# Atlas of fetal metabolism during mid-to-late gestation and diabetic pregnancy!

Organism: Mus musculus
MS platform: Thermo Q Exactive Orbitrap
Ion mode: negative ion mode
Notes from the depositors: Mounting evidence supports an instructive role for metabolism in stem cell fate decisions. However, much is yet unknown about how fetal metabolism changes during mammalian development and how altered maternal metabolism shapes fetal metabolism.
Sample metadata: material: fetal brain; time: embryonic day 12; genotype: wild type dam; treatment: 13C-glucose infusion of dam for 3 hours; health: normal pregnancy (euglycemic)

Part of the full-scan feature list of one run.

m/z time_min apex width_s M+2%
466.759 19.82 1.2e4 31 -
254.862 19.88 5.1e4 37 -
376.798 19.88 2.4e4 41 -
426.807 19.88 1.8e4 21 -
324.855 19.88 1.6e4 24 -
354.829 19.88 1.4e4 24 -
182.938 19.93 7.2e4 48 -
210.925 19.93 5.5e4 41 -
304.868 19.93 5.3e4 27 -
278.876 19.93 3.2e4 34 -
360.824 19.93 2.9e4 27 -
184.989 19.93 2.6e4 27 -
320.833 19.93 2.3e4 27 -
343.958 19.93 1.3e4 18 -
326.850 19.99 7.4e4 28 -
182.898 19.99 6.7e4 41 -
216.930 19.99 4.8e4 35 -
366.843 19.99 2.9e4 28 -
250.918 19.99 2.1e4 38 -
426.793 19.99 1.8e4 24 -
174.917 19.99 1.6e4 42 -
338.843 19.99 1.4e4 18 -
408.806 19.99 1.3e4 24 -
328.848 19.99 1.3e4 24 -
270.892 20.05 5.1e4 42 -
370.851 20.05 2.8e4 73 -
222.910 20.05 2.5e4 28 -
344.850 20.05 2.4e4 53 -
282.902 20.05 2.2e4 38 -
118.007 20.05 1.5e4 198 -
192.914 20.05 1.4e4 38 -
306.002 20.05 1.4e4 28 -
432.814 20.05 1.4e4 34 -
287.991 20.05 1.3e4 49 -
238.888 20.11 5.7e4 45 -
182.998 20.11 1.9e4 35 -
292.874 20.11 1.5e4 52 -
244.905 20.16 1.2e5 45 -
310.876 20.16 5.0e4 63 -
330.858 20.16 2.1e4 52 -
392.833 20.16 1.9e4 42 -
304.859 20.16 1.7e4 59 -
322.870 20.16 1.4e4 56 -
310.884 20.16 1.3e4 52 -
410.821 20.16 1.3e4 38 -
352.840 20.16 1.3e4 53 -
288.894 20.22 3.1e4 174 -
350.869 20.22 1.8e4 66 -
327.984 20.28 1.6e4 73 -
224.914 20.45 1.5e4 173 -
166.956 20.51 6.3e4 187 -
184.932 20.51 2.7e4 125 -
94.969 20.57 1.8e4 42 -
300.915 20.63 1.4e4 157 -
294.910 20.69 3.9e4 163 -
183.030 20.75 6.1e4 14 -
200.956 20.75 5.6e4 161 -
178.974 20.75 2.6e4 167 -
184.935 20.75 2.2e4 49 -
184.895 20.75 1.8e4 98 -
316.891 20.75 1.4e4 171 -
182.930 20.81 4.5e4 42 -
184.966 20.86 1.2e5 204 -
158.942 20.86 1.9e4 167 -
312.901 20.86 1.7e4 160 -
134.984 20.92 6.1e4 167 -
171.959 20.92 1.5e4 143 -
234.944 20.99 3.4e4 161 -
266.928 20.99 2.2e4 157 -
123.945 20.99 1.3e4 32 -
394.858 21.04 1.3e4 170 -
256.915 21.04 1.3e4 150 -
352.893 21.04 1.3e4 154 -
183.028 21.10 7.0e4 32 -
336.867 21.27 2.7e4 194 -
254.930 21.27 2.0e4 147 -
276.900 21.27 1.9e4 160 -
254.918 21.33 1.5e5 170 -
198.948 21.33 1.7e4 160 -
184.935 21.39 1.9e4 21 -
96.959 21.39 1.3e4 242 -
354.877 21.45 6.4e4 173 -
194.963 21.50 1.7e4 147 -
118.950 21.50 1.4e4 184 -
376.859 21.57 3.0e4 170 -
212.949 21.57 2.0e4 154 -
388.852 21.57 1.6e4 171 -
133.017 21.57 1.4e4 208 -
194.951 21.62 1.1e5 164 -
312.909 21.62 1.4e4 146 -
172.969 21.68 2.5e5 187 -
160.963 21.68 2.3e4 167 -
315.884 21.68 1.4e4 173 -
292.915 21.79 1.7e4 143 -
123.945 21.91 1.8e4 14 -
276.925 21.91 1.8e4 153 -
173.969 21.96 1.5e4 184 -
183.029 22.02 5.9e4 28 -
134.959 22.02 5.2e4 191 -
168.960 22.02 3.9e4 157 -
251.946 22.08 2.7e4 173 -
252.943 22.08 2.5e4 160 -
176.940 22.08 2.3e4 160 -
192.974 22.08 1.5e4 153 -
154.958 22.14 5.7e4 187 -
154.971 22.14 3.5e4 157 -
296.881 22.14 1.9e4 195 -
372.875 22.14 1.7e4 163 -
185.025 22.14 1.6e4 31 -
250.947 22.20 2.4e5 177 -
232.948 22.20 2.0e4 150 -
288.069 22.20 1.5e4 170 -
300.903 22.20 1.2e4 167 -
176.934 22.26 5.0e4 177 -
332.895 22.26 3.9e4 173 -
255.918 22.26 1.7e4 160 -
234.931 22.26 1.6e4 184 -
78.957 22.26 1.6e4 260 -
243.979 22.32 3.7e4 365 -
152.982 22.32 2.4e4 157 -
142.962 22.32 1.6e4 160 -
76.990 22.32 1.2e4 184 -
166.060 22.37 1.4e4 167 -
190.917 22.43 1.5e4 146 -
114.950 22.49 4.0e4 215 -
256.890 22.49 1.9e4 143 -
132.983 22.49 1.9e4 136 -
328.887 22.49 1.5e4 154 -
168.947 22.49 1.4e4 154 -
172.975 22.55 1.4e4 150 -
90.970 22.60 2.2e5 191 -
140.964 22.60 1.2e5 163 -
74.992 22.60 6.4e4 201 -
148.960 22.60 2.8e4 136 -
158.974 22.60 2.4e4 157 -
182.981 22.60 2.3e4 27 -
188.953 22.60 2.0e4 126 -
156.942 22.66 1.9e5 163 -
222.914 22.66 1.2e5 157 -
180.957 22.66 8.9e4 163 -
246.929 22.66 6.2e4 157 -
125.034 22.66 3.8e4 76 -
262.907 22.66 3.5e4 132 -
268.070 22.66 2.9e4 132 -
328.877 22.66 2.9e4 170 -
122.034 22.66 2.7e4 79 -
121.039 22.66 2.7e4 260 -
214.932 22.66 1.9e4 146 -
306.896 22.66 1.9e4 160 -
114.018 22.66 1.9e4 124 -
305.993 22.66 1.8e4 159 -
110.034 22.66 1.7e4 135 -
95.023 22.66 1.5e4 82 -
290.016 22.66 1.4e4 107 -
206.936 22.66 1.3e4 157 -
122.966 22.72 2.1e5 187 -
188.938 22.72 1.6e5 184 -
106.039 22.72 1.2e5 76 -
228.931 22.72 1.1e5 177 -
140.977 22.72 9.3e4 184 -
109.039 22.72 8.7e4 65 -
206.948 22.72 6.2e4 184 -
83.024 22.72 6.1e4 62 -
162.959 22.72 5.1e4 45 -
136.050 22.72 4.4e4 72 -
148.050 22.72 3.5e4 69 -
113.034 22.72 2.6e4 114 -
132.055 22.72 2.6e4 69 -
97.039 22.72 2.2e4 90 -
134.034 22.72 2.2e4 114 -
166.060 22.72 2.0e4 17 -
140.045 22.72 1.8e4 38 -
175.061 22.72 1.8e4 66 -
124.050 22.72 1.8e4 69 -
163.061 22.72 1.7e4 117 -
334.894 22.72 1.7e4 41 -
107.035 22.72 1.7e4 24 -
99.018 22.72 1.7e4 110 -
91.029 22.72 1.6e4 210 -
164.045 22.72 1.5e4 62 -
82.028 22.72 1.5e4 146 -
120.055 22.72 1.4e4 34 -
150.066 22.72 1.4e4 115 -
126.029 22.72 1.3e4 250 -
312.913 22.72 1.3e4 27 -
152.045 22.72 1.3e4 80 -
312.010 22.78 5.3e4 40 -
290.028 22.78 4.6e4 191 -
294.902 22.78 3.3e4 170 -
377.981 22.78 2.2e4 37 -
156.954 22.78 1.5e4 48 -
520.807 22.78 1.4e4 17 -
116.927 22.83 2.1e5 27 -
314.885 22.83 8.8e4 180 -
299.258 22.83 1.9e4 20 -
436.825 22.83 1.6e4 37 -
166.060 22.83 1.4e4 23 -
325.183 22.88 2.2e5 23 -
328.924 22.88 1.7e5 177 13
154.946 22.88 1.4e5 27 -
232.923 22.88 1.3e5 23 -
173.956 22.88 1.2e5 27 -
297.152 22.88 9.9e4 23 -
174.953 22.88 6.9e4 30 -
235.120 22.88 6.0e4 23 -
339.198 22.88 5.8e4 23 -
414.844 22.88 3.8e4 30 -
292.191 22.88 3.7e4 23 -
194.939 22.88 3.3e4 44 -
272.018 22.88 3.1e4 86 -
195.904 22.88 3.0e4 27 -
182.945 22.88 2.5e4 58 -
95.003 22.88 2.3e4 59 -
221.153 22.88 2.2e4 27 -
264.159 22.88 2.2e4 27 -
233.923 22.88 1.9e4 23 -
430.869 22.88 1.5e4 13 -
498.826 22.88 1.4e4 30 -
155.945 22.88 1.3e4 33 -
316.043 22.88 1.3e4 156 -
194.904 22.94 2.1e5 27 -
406.901 22.94 1.6e5 27 12
490.872 22.94 1.2e5 20 73
183.027 22.94 7.8e4 55 -
488.875 22.94 5.6e4 20 -
392.862 22.94 4.6e4 34 -
134.971 22.94 4.5e4 44 -
208.933 22.94 3.9e4 23 -
494.866 22.94 3.8e4 23 -
265.147 22.94 3.6e4 23 -
272.882 22.94 3.2e4 30 -
485.132 22.94 3.1e4 20 -
318.903 22.94 3.0e4 20 -
499.147 22.94 2.7e4 20 -
185.026 22.94 2.5e4 41 -
117.927 22.94 2.4e4 34 -
484.877 22.94 2.4e4 30 -
316.906 22.94 2.2e4 20 -
276.196 22.94 1.9e4 17 -
361.258 22.94 1.9e4 30 -
311.294 22.94 1.5e4 48 -
428.872 22.94 1.5e4 17 -
292.890 22.94 1.3e4 17 -
148.951 22.94 1.3e4 20 -
235.180 23.00 9.2e4 23 -
189.130 23.00 6.6e4 20 -
343.062 23.00 3.9e4 56 -
226.180 23.00 3.9e4 38 -
247.180 23.00 3.5e4 20 -
310.901 23.00 2.7e4 23 -
207.011 23.00 2.3e4 23 -
160.075 23.00 2.2e4 20 -
105.934 23.00 2.1e4 40 -
248.164 23.00 1.7e4 23 -
236.164 23.00 1.7e4 23 -
210.930 23.00 1.6e4 30 -
195.101 23.00 1.6e4 27 -
388.890 23.00 1.3e4 51 -
313.930 23.00 1.3e4 34 -
235.952 23.05 5.8e4 37 -
248.972 23.05 5.2e4 14 -
160.910 23.05 2.5e4 27 -
133.064 23.05 2.5e4 20 -
336.326 23.05 1.4e4 20 -
329.287 23.05 1.3e4 77 -
182.935 23.11 1.2e5 74 -
182.954 23.11 9.0e4 301 -
191.018 23.11 8.1e4 49 -
411.088 23.11 6.4e4 52 -
182.929 23.11 3.9e4 41 -
94.969 23.11 3.1e4 80 -
233.190 23.11 2.8e4 17 -
163.111 23.11 2.7e4 14 -
158.910 23.11 2.5e4 24 -
123.900 23.11 2.4e4 48 -
116.933 23.11 2.2e4 132 -
167.117 23.11 2.1e4 34 -
193.025 23.11 1.6e4 45 -
219.138 23.11 1.4e4 64 -
192.021 23.17 2.2e4 38 -
337.897 23.17 1.7e4 133 -
209.029 23.17 1.6e4 49 -
183.080 23.17 1.3e4 14 -
120.044 23.22 2.9e4 28 -
133.013 23.22 1.4e4 170 -
140.010 23.22 1.4e4 104 -
182.896 23.28 9.1e4 38 -
182.979 23.28 2.6e4 83 -
165.995 23.28 1.7e4 91 -
182.995 23.34 3.0e4 64 -
96.983 23.34 2.4e4 152 -
166.078 23.34 1.4e4 50 -
182.956 23.40 9.5e4 223 -
182.930 23.46 4.2e4 25 -
182.898 23.52 8.3e4 18 -
336.897 23.52 7.3e4 154 -
184.937 23.52 6.5e4 78 -
114.935 23.52 5.1e4 161 -
94.954 23.52 2.5e4 91 -
182.942 23.58 2.0e4 94 -
109.940 23.58 1.5e4 115 -
183.029 23.64 1.0e5 47 -
396.024 23.64 4.5e4 107 -
184.932 23.64 3.8e4 101 -
185.027 23.64 3.3e4 43 -
95.004 23.64 2.6e4 43 -
335.901 23.64 1.8e4 153 -
183.027 23.70 7.2e4 25 -
186.932 23.70 2.4e4 122 -
398.019 23.70 1.8e4 97 -
200.910 23.70 1.5e4 111 -
184.985 23.76 3.3e4 94 -
94.976 23.76 1.6e4 91 -
77.013 23.76 1.3e4 64 -
126.903 23.76 1.3e4 85 -
182.987 23.82 9.5e4 84 -
166.029 23.82 2.3e4 95 -
440.870 23.82 2.0e4 126 -
124.006 23.82 2.0e4 107 -
167.052 23.82 1.7e4 50 -
374.042 23.82 1.3e4 116 -
166.060 23.94 1.5e4 32 -
380.904 24.00 3.4e4 172 -
79.955 24.00 2.2e4 129 -
136.947 24.06 2.9e4 125 -
379.907 24.06 2.0e4 169 -
141.936 24.12 1.3e4 122 -
94.968 24.18 2.5e4 32 -
94.982 24.18 1.7e4 83 -
260.917 24.24 1.5e4 210 -
94.955 24.30 1.7e4 54 -
169.085 24.30 1.5e4 298 -
166.047 24.30 1.4e4 40 -
182.997 24.36 2.7e4 79 -
109.003 24.36 1.5e4 47 -
94.982 24.36 1.5e4 86 -
278.927 24.36 1.2e4 183 -
184.937 24.42 5.6e4 83 -
439.874 24.42 1.3e4 126 -
182.943 24.48 2.3e4 25 -
167.052 24.48 1.6e4 29 -
182.895 24.66 8.5e4 14 -
242.960 24.66 3.7e4 186 -
182.947 24.66 3.0e4 54 -
94.969 24.66 2.2e4 25 -
182.987 24.72 8.8e4 14 -
302.927 24.72 2.8e4 140 -
184.895 24.72 2.2e4 25 -
167.052 24.72 1.6e4 14 -
94.991 24.78 4.7e4 47 -
77.013 24.78 1.7e4 47 -
301.930 24.78 1.5e4 148 -
182.934 24.90 9.5e4 54 -
184.951 24.90 3.1e4 274 -
166.060 24.96 1.5e4 29 -
167.052 25.02 2.0e4 32 -
182.990 25.08 1.1e5 172 -
182.930 25.08 4.2e4 40 -
184.988 25.08 3.8e4 144 -
79.955 25.21 2.8e4 90 -
166.060 25.21 2.3e4 54 -
183.000 25.21 1.5e4 57 -
77.013 25.26 1.6e4 40 -
182.899 25.33 7.5e4 25 -
185.028 25.33 2.7e4 21 -
166.111 25.33 1.7e4 68 -
182.981 25.44 1.7e4 21 -
182.954 25.50 9.8e4 200 -
182.956 25.50 9.5e4 140 -
94.991 25.50 3.7e4 14 -
167.052 25.50 1.9e4 46 -
100.984 25.56 2.6e5 39 -
182.996 25.74 3.2e4 75 -
182.896 25.80 9.0e4 71 -
165.995 25.80 1.9e4 128 -
183.030 25.86 6.5e4 18 -
94.991 25.86 3.1e4 32 -
185.028 25.86 2.1e4 22 -
182.991 25.97 1.2e5 60 -
182.930 25.97 4.5e4 35 -
166.045 25.97 1.9e4 57 -
184.951 26.10 3.2e4 96 -
182.899 26.15 5.8e4 28 -
184.932 26.21 3.8e4 156 -
166.060 26.21 1.7e4 21 -
182.935 26.27 1.2e5 39 -
166.030 26.27 2.7e4 85 -
94.991 26.33 2.8e4 42 -
167.052 26.33 1.9e4 24 -
166.078 26.39 2.7e4 74 -
182.945 26.45 3.4e4 28 -
182.978 26.51 3.5e4 84 -
166.060 26.51 1.8e4 35 -
184.936 26.57 2.1e4 25 -
184.986 26.62 3.7e4 46 -
166.075 26.62 2.9e4 53 -
184.951 26.68 3.1e4 95 -
184.936 26.86 2.8e4 32 -
184.895 26.86 1.5e4 32 -
106.039 26.92 8.4e4 18 -
182.898 26.92 6.8e4 28 -
94.969 26.92 1.4e4 42 -
183.030 26.98 4.3e4 42 -
166.045 27.04 2.0e4 60 -
167.052 27.15 2.1e4 60 -
183.027 27.50 1.1e5 17 -
185.026 27.50 3.6e4 17 -
166.109 27.50 2.6e4 59 -
182.941 27.50 1.7e4 31 -
184.894 27.62 2.4e4 24 -
165.997 27.62 1.7e4 24 -
167.052 27.67 2.0e4 24 -
